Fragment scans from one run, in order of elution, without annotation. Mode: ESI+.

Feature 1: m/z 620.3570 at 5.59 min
602.018	0.02
560.331	0.04
559.020	0.04
558.018	0.28
541.012	0.10
540.006	1.00
494.005	0.03
478.988	0.06
477.990	0.45
476.987	0.03
475.993	0.18
457.983	0.05
455.988	0.21
416.958	0.02
415.972	0.13
413.976	0.10
411.978	0.02
395.967	0.03
393.970	0.18
373.964	0.04
371.971	0.02
353.957	0.04
351.963	0.08
334.939	0.02
333.955	0.03
331.956	0.10
329.955	0.04
311.952	0.03
309.948	0.02
290.927	0.03
289.944	0.08
269.937	0.03
267.944	0.03
245.935	0.02
186.965	0.02
168.003	0.02

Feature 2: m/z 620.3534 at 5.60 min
602.039	0.02
560.325	0.02
559.022	0.03
558.018	0.30
541.010	0.07
540.007	1.00
496.000	0.02
494.005	0.03
478.995	0.04
477.990	0.34
475.995	0.20
457.983	0.05
455.986	0.17
416.970	0.04
415.974	0.12
414.974	0.03
413.974	0.09
393.972	0.21
391.976	0.04
373.969	0.03
353.955	0.04
351.959	0.06
349.971	0.02
333.949	0.04
331.953	0.08
329.959	0.03
309.950	0.02
292.921	0.02
291.939	0.03
290.927	0.03
289.944	0.05
274.931	0.02
267.938	0.02
125.992	0.03

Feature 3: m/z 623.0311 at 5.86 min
623.032	1.00
559.017	0.04
558.016	0.28
541.014	0.11
540.006	0.97
478.989	0.04
477.990	0.38
476.996	0.04
475.996	0.19
457.982	0.05
455.987	0.19
415.974	0.13
413.979	0.13
393.973	0.27
353.954	0.04
352.943	0.04
351.961	0.06
331.955	0.09
329.960	0.04
291.939	0.04
290.929	0.04
289.943	0.08

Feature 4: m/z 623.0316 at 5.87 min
623.032	0.95
559.026	0.04
558.018	0.28
541.009	0.09
540.005	1.00
478.981	0.07
477.990	0.36
475.992	0.24
457.987	0.04
455.989	0.22
416.958	0.04
415.972	0.14
413.977	0.14
395.968	0.04
393.971	0.17
353.955	0.09
351.962	0.11
333.953	0.05
331.952	0.16
289.943	0.06

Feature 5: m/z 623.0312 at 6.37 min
623.031	1.00
558.018	0.31
541.011	0.13
540.006	0.99
478.999	0.06
477.990	0.45
475.991	0.18
457.985	0.08
455.988	0.20
415.974	0.14
413.979	0.21
395.964	0.04
393.972	0.25
353.958	0.08
351.961	0.07
333.947	0.05
331.954	0.10
311.946	0.04
290.926	0.04
289.943	0.09
269.938	0.04

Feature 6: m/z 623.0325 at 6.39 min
623.031	0.94
559.019	0.04
558.017	0.25
541.007	0.13
540.005	1.00
478.987	0.05
477.990	0.39
475.994	0.20
457.983	0.05
455.987	0.20
416.961	0.04
415.972	0.13
413.976	0.14
393.969	0.18
353.954	0.05
351.959	0.08
349.965	0.03
331.952	0.11
291.939	0.04
290.929	0.03
289.941	0.05
287.946	0.04
204.973	0.03
125.993	0.05

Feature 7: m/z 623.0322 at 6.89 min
623.033	0.96
558.016	0.41
541.010	0.11
540.006	1.00
478.981	0.04
477.990	0.42
475.992	0.26
457.982	0.09
455.990	0.25
415.972	0.18
413.975	0.12
395.965	0.07
393.971	0.22
373.963	0.04
353.953	0.06
352.944	0.04
351.962	0.09
333.947	0.05
331.951	0.10
291.935	0.06
290.930	0.05
289.944	0.06
269.937	0.04

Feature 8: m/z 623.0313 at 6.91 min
623.032	0.76
602.026	0.03
559.013	0.08
558.018	0.33
541.007	0.12
540.006	1.00
494.011	0.03
478.992	0.06
477.989	0.50
476.996	0.03
475.994	0.21
457.981	0.08
455.986	0.19
415.971	0.15
413.979	0.11
395.969	0.05
393.970	0.17
373.964	0.05
353.953	0.05
352.943	0.03
351.961	0.08
349.969	0.03
333.948	0.03
332.933	0.03
331.953	0.09
329.955	0.03
311.949	0.04
290.926	0.04
289.943	0.03
287.945	0.04
274.931	0.04
245.934	0.03
125.994	0.03

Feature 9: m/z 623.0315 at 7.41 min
623.031	0.98
602.019	0.03
559.019	0.06
558.016	0.32
541.012	0.09
540.007	1.00
478.985	0.04
477.989	0.36
475.994	0.17
457.985	0.07
455.987	0.17
416.961	0.04
415.972	0.16
413.978	0.10
395.964	0.04
393.970	0.23
373.964	0.05
371.974	0.03
353.952	0.05
352.953	0.03
351.957	0.06
333.948	0.04
331.954	0.11
290.929	0.05
287.942	0.04
247.931	0.04

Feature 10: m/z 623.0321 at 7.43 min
623.034	0.93
559.017	0.04
558.015	0.35
541.009	0.11
540.006	1.00
478.992	0.06
477.987	0.39
475.993	0.22
457.981	0.06
455.989	0.18
415.971	0.14
413.978	0.10
411.981	0.04
395.964	0.06
393.972	0.24
373.964	0.04
353.954	0.04
351.962	0.06
331.954	0.08
329.959	0.05
291.940	0.04
289.944	0.05
269.937	0.05
125.990	0.04

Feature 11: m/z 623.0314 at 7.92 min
623.032	0.92
559.006	0.04
558.016	0.37
541.007	0.11
540.007	1.00
478.978	0.04
477.989	0.41
475.993	0.18
457.990	0.04
455.987	0.19
415.974	0.13
413.975	0.11
411.982	0.04
395.968	0.04
394.970	0.04
393.972	0.21
373.969	0.04
353.954	0.06
351.961	0.10
331.951	0.09
329.955	0.04
309.955	0.05
291.939	0.04
290.925	0.06
289.947	0.07
287.945	0.04
269.936	0.04

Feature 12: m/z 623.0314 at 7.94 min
623.033	0.99
559.019	0.04
558.016	0.32
541.008	0.14
540.007	1.00
478.987	0.04
477.988	0.41
475.995	0.21
457.981	0.05
456.996	0.03
455.988	0.15
415.972	0.16
414.962	0.04
413.979	0.17
395.966	0.06
393.971	0.26
371.970	0.04
353.954	0.07
351.957	0.07
349.973	0.04
331.954	0.08
329.957	0.04
309.954	0.04
292.927	0.05
290.928	0.04
289.945	0.03
287.951	0.05
125.991	0.04

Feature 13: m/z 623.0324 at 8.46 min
623.033	1.00
559.023	0.04
558.020	0.30
541.010	0.11
540.005	1.00
478.988	0.06
477.990	0.42
475.992	0.20
457.983	0.06
455.988	0.29
415.973	0.13
413.977	0.10
395.968	0.04
393.972	0.23
373.970	0.04
353.954	0.05
351.959	0.11
349.966	0.04
333.950	0.05
331.954	0.15
292.920	0.04
289.945	0.06
269.936	0.05

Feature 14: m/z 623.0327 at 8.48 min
623.033	1.00
558.013	0.29
542.012	0.04
541.009	0.11
540.006	0.98
495.999	0.04
478.990	0.04
477.989	0.36
475.995	0.18
457.981	0.05
455.986	0.22
415.976	0.13
413.981	0.09
393.970	0.15
373.966	0.06
353.952	0.04
351.961	0.08
331.954	0.08
289.944	0.09
287.948	0.04
274.932	0.05

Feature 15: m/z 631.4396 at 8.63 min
631.439	1.00
134.997	0.05

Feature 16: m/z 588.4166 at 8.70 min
588.423	1.00
331.173	0.25
275.018	0.22
184.891	0.25

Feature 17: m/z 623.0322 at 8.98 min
623.031	1.00
602.017	0.03
559.016	0.05
558.020	0.27
541.009	0.14
540.006	0.82
478.988	0.04
477.988	0.38
476.990	0.04
475.996	0.17
457.984	0.07
455.985	0.20
415.974	0.10
413.973	0.13
395.961	0.05
393.973	0.17
391.976	0.03
373.966	0.04
353.954	0.04
352.946	0.04
351.959	0.09
333.952	0.07
331.953	0.10
309.951	0.04
291.935	0.05
289.945	0.07
287.945	0.06
269.939	0.04
125.991	0.04

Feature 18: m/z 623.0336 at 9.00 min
623.029	1.00
559.018	0.05
558.016	0.30
541.012	0.09
540.005	1.00
478.988	0.04
477.988	0.32
475.994	0.17
457.981	0.07
455.985	0.17
415.971	0.16
413.973	0.10
395.966	0.04
393.968	0.19
373.963	0.05
353.956	0.05
351.957	0.05
333.943	0.06
331.955	0.06
329.960	0.07
291.933	0.05
289.939	0.09
287.954	0.04
269.935	0.05
266.923	0.04
204.974	0.05

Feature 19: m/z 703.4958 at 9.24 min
703.498	1.00
565.677	0.05
563.489	0.07
285.244	0.06
195.003	0.14
184.888	0.05

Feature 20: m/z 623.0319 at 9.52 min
623.032	1.00
602.015	0.04
558.016	0.36
541.005	0.15
540.006	0.98
477.989	0.45
475.994	0.27
457.985	0.06
455.989	0.20
415.974	0.10
413.974	0.13
395.970	0.06
393.971	0.17
373.964	0.04
353.957	0.05
351.962	0.07
331.953	0.08
329.959	0.04
289.942	0.06
287.948	0.04
269.937	0.05
125.992	0.04

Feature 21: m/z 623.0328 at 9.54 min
623.033	1.00
558.016	0.34
541.008	0.12
540.007	0.91
478.987	0.05
477.990	0.33
475.994	0.21
457.983	0.08
456.993	0.04
455.987	0.17
415.971	0.16
413.980	0.12
393.969	0.21
373.960	0.04
353.957	0.06
351.962	0.06
331.953	0.08
329.958	0.04
291.940	0.04
287.953	0.04
125.990	0.04

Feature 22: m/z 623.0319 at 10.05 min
623.033	1.00
558.015	0.36
541.004	0.11
540.005	1.00
478.991	0.06
477.989	0.34
475.994	0.20
457.984	0.06
455.988	0.19
415.974	0.19
413.977	0.15
395.964	0.05
393.971	0.20
391.980	0.05
351.959	0.07
331.953	0.11
292.929	0.04
289.944	0.06
287.948	0.04
125.990	0.05

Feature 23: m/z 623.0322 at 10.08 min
623.031	1.00
558.016	0.33
541.008	0.11
540.006	0.94
478.991	0.04
477.990	0.44
475.996	0.16
457.983	0.05
455.985	0.13
415.973	0.14
413.976	0.14
411.986	0.04
393.972	0.22
373.959	0.04
371.971	0.05
353.954	0.04
351.958	0.06
333.952	0.04
331.952	0.08
291.937	0.04
289.943	0.06
125.992	0.04

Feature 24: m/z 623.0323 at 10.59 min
623.031	1.00
558.018	0.32
541.006	0.11
540.006	0.85
478.985	0.06
477.990	0.43
475.995	0.18
457.988	0.05
455.986	0.18
415.973	0.14
413.976	0.10
393.970	0.20
353.953	0.04
351.957	0.06
333.951	0.04
331.953	0.11
309.956	0.04
291.941	0.04
289.946	0.05
269.935	0.04

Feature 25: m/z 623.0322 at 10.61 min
623.034	1.00
559.014	0.03
558.019	0.26
541.009	0.10
540.006	0.84
477.990	0.33
475.993	0.16
457.985	0.08
455.985	0.16
415.974	0.09
413.977	0.10
395.964	0.04
393.971	0.16
353.959	0.05
352.946	0.04
351.961	0.05
331.954	0.09
329.957	0.04

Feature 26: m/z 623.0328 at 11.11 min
623.033	1.00
559.015	0.05
558.020	0.34
541.007	0.11
540.005	0.97
477.986	0.35
475.993	0.14
457.976	0.07
456.992	0.04
455.987	0.18
415.969	0.15
413.975	0.13
395.971	0.05
393.969	0.24
391.975	0.04
373.961	0.05
354.941	0.05
351.960	0.10
331.951	0.09
329.955	0.05
311.948	0.04
309.945	0.04
291.940	0.07
290.934	0.06
289.942	0.06
287.951	0.06
286.930	0.04
269.938	0.08
267.941	0.04
125.993	0.04

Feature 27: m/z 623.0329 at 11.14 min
623.032	0.70
558.015	0.28
542.013	0.04
541.012	0.07
540.006	1.00
478.987	0.05
477.992	0.26
477.008	0.03
475.995	0.21
457.989	0.09
456.992	0.04
455.987	0.15
415.974	0.20
413.979	0.17
395.972	0.04
393.968	0.23
391.978	0.03
371.963	0.03
353.963	0.05
352.938	0.03
351.959	0.06
333.952	0.07
331.954	0.13
329.966	0.03
311.950	0.03
309.954	0.04
291.942	0.06
290.925	0.04
289.945	0.04
287.950	0.04
269.934	0.04
268.985	0.03
267.939	0.03
248.982	0.04
247.931	0.04
125.992	0.04

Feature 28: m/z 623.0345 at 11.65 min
623.035	1.00
559.045	0.09
558.023	0.44
540.004	0.88
478.996	0.09
477.986	0.49
477.014	0.09
475.994	0.36
457.980	0.15
455.989	0.23
416.961	0.08
415.970	0.31
413.980	0.15
411.980	0.07
395.983	0.07
394.969	0.12
393.969	0.24
370.958	0.08
351.952	0.21
350.944	0.08
331.956	0.22
329.960	0.07
311.944	0.19
292.924	0.08
291.938	0.12
290.936	0.10
265.946	0.07
246.908	0.07
246.003	0.09
245.936	0.11
229.980	0.08
168.973	0.09
123.993	0.08
99.995	0.11

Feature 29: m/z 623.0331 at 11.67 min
623.029	1.00
621.413	0.06
559.011	0.08
558.024	0.30
541.008	0.08
540.004	0.98
479.000	0.13
477.987	0.19
455.985	0.13
415.972	0.25
413.972	0.08
411.981	0.07
395.972	0.11
393.961	0.17
353.957	0.09
352.034	0.07
351.958	0.07
332.942	0.09
291.937	0.08
287.949	0.08
226.964	0.07
212.921	0.06
203.960	0.09
186.966	0.07

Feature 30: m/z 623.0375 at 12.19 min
623.045	0.51
558.006	0.38
541.025	0.46
539.998	1.00
477.986	0.77
413.985	0.37
395.969	0.33
393.973	0.36
351.957	0.34
331.961	0.44
290.002	0.38

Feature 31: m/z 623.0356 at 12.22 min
558.018	0.48
540.013	1.00
477.986	0.38
469.207	0.26
443.292	0.25
228.913	0.30
226.950	0.33
215.973	0.28
159.965	0.31

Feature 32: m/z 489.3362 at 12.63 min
489.336	0.65
487.320	0.11
485.356	0.04
448.301	0.04
418.990	0.04
332.970	0.07
321.131	0.22
311.291	0.04
294.936	0.05
291.962	0.04
284.085	0.04
275.084	0.05
266.102	0.04
252.964	0.05
251.125	0.04
242.001	0.05
241.000	0.04
236.934	0.12
226.951	1.00
222.902	0.04
217.082	0.05
216.019	0.07
189.011	0.04
188.035	0.04
186.046	0.04
176.063	0.14
162.989	0.04
162.051	0.13
160.967	0.04
158.964	0.60
149.021	0.04
147.005	0.04
140.067	0.08
135.003	0.23
133.975	0.04
90.977	0.08

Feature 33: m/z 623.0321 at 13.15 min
623.035	1.00
621.419	0.17
559.014	0.09
558.022	0.29
541.011	0.12
540.013	0.85
479.001	0.07
477.987	0.23
475.994	0.15
415.981	0.18
414.964	0.11
413.969	0.13
413.002	0.06
393.968	0.15
351.958	0.17
350.955	0.06
329.924	0.07
290.926	0.07
288.940	0.14
247.920	0.06
235.016	0.08
226.953	0.10
208.970	0.07
206.970	0.12
190.063	0.08
125.988	0.10
90.974	0.07

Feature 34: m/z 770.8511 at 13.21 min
578.885	0.02
566.896	0.03
498.903	0.02
430.913	0.15
362.926	0.33
294.937	0.07
226.951	1.00
195.003	0.09
158.966	0.12

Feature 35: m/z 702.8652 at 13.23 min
430.916	0.04
362.927	0.11
313.270	0.02
294.938	0.08
227.954	0.03
226.952	1.00
158.965	0.21

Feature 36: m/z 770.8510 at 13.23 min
634.892	0.03
498.913	0.03
430.914	0.13
362.929	0.20
294.937	0.08
227.950	0.07
226.952	1.00
158.963	0.17
90.976	0.02

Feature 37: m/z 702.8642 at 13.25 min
430.916	0.10
362.925	0.12
294.938	0.04
227.950	0.04
226.952	1.00
158.964	0.14

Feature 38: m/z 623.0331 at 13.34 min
623.032	1.00
559.027	0.04
558.020	0.26
542.018	0.08
541.016	0.13
540.005	0.85
519.997	0.04
478.976	0.06
477.988	0.47
475.992	0.11
455.983	0.12
416.956	0.06
415.973	0.10
413.980	0.06
393.972	0.15
373.971	0.04
353.951	0.04
336.949	0.05
333.951	0.04
331.955	0.11
309.948	0.05
287.943	0.04
167.998	0.05
125.994	0.05

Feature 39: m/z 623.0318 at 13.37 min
623.030	1.00
559.033	0.04
558.015	0.22
542.007	0.04
541.019	0.09
540.005	0.91
477.987	0.41
475.993	0.18
455.988	0.10
415.973	0.11
413.975	0.06
393.973	0.13
391.970	0.04
353.954	0.04
351.963	0.06
331.951	0.07
291.939	0.05
289.944	0.08
269.938	0.06

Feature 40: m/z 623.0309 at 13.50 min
623.032	1.00
559.017	0.04
558.017	0.26
541.011	0.11
540.007	0.96
478.987	0.05
477.990	0.38
475.995	0.23
457.982	0.07
455.986	0.18
416.959	0.05
415.976	0.12
413.978	0.10
393.969	0.16
353.953	0.05
351.961	0.08
333.950	0.05
331.952	0.10
291.941	0.04
289.945	0.05
269.937	0.04

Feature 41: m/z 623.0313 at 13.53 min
623.031	1.00
558.019	0.32
541.010	0.08
540.008	0.95
477.990	0.35
475.998	0.19
457.986	0.05
455.988	0.19
415.970	0.11
413.978	0.10
393.971	0.18
391.973	0.04
373.966	0.05
351.960	0.09
333.949	0.04
331.954	0.10
291.937	0.05
290.926	0.04
289.945	0.04
125.991	0.04

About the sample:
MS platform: maXis
Treatment: Leucochoic acid
Setting: bioreactor
Time: 12 h
Project: Bile Acid Bioreactor Samples
Repository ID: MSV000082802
